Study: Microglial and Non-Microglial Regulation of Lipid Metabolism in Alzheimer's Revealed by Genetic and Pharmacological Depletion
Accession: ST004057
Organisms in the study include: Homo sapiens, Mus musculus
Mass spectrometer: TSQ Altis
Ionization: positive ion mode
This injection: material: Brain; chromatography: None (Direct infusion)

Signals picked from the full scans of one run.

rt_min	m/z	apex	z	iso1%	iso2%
0.90	885.1	2.9e5	-	-	-
0.91	555.5	6.0e5	-	-	-
0.91	598.6	4.5e5	-	-	-
0.91	916.1	3.8e5	1	78	-
0.91	928.0	3.7e5	-	-	-
0.91	875.0	3.4e5	-	-	-
0.91	870.4	3.4e5	-	-	-
0.92	533.6	6.0e5	-	-	-
0.93	556.1	5.9e5	-	-	-
0.93	536.7	4.6e5	-	-	-
0.93	690.5	4.3e5	-	-	-
0.93	638.5	4.0e5	-	-	-
0.93	687.8	3.1e5	-	-	-
0.93	949.8	2.7e5	-	-	-
0.94	558.2	5.9e5	-	-	-
0.95	595.3	1.1e6	-	-	-
0.95	538.2	7.7e5	-	-	-
0.95	597.5	7.5e5	-	-	-
0.95	758.7	6.5e5	-	-	-
0.95	582.2	6.3e5	-	-	-
0.95	655.0	5.5e5	-	-	-
0.95	896.2	4.4e5	-	-	-
0.95	826.8	3.8e5	-	-	-
0.95	970.7	3.0e5	-	-	-
0.95	856.0	2.9e5	-	-	-
0.95	903.0	2.8e5	-	-	-
0.95	754.1	7.2e5	-	-	-
0.95	580.1	6.3e5	-	-	-
0.95	684.9	5.6e5	-	-	-
0.95	731.9	5.0e5	-	-	-
0.95	579.4	5.0e5	-	-	-
0.95	535.4	4.3e5	-	-	-
0.95	648.8	4.2e5	-	-	-
0.95	928.5	3.9e5	-	-	-
0.95	901.3	3.6e5	-	-	-
0.95	888.4	3.3e5	-	-	-
0.96	647.4	7.8e5	-	-	-
0.96	649.5	6.0e5	-	-	-
0.96	726.7	5.7e5	-	-	-
0.96	600.6	4.4e5	-	-	-
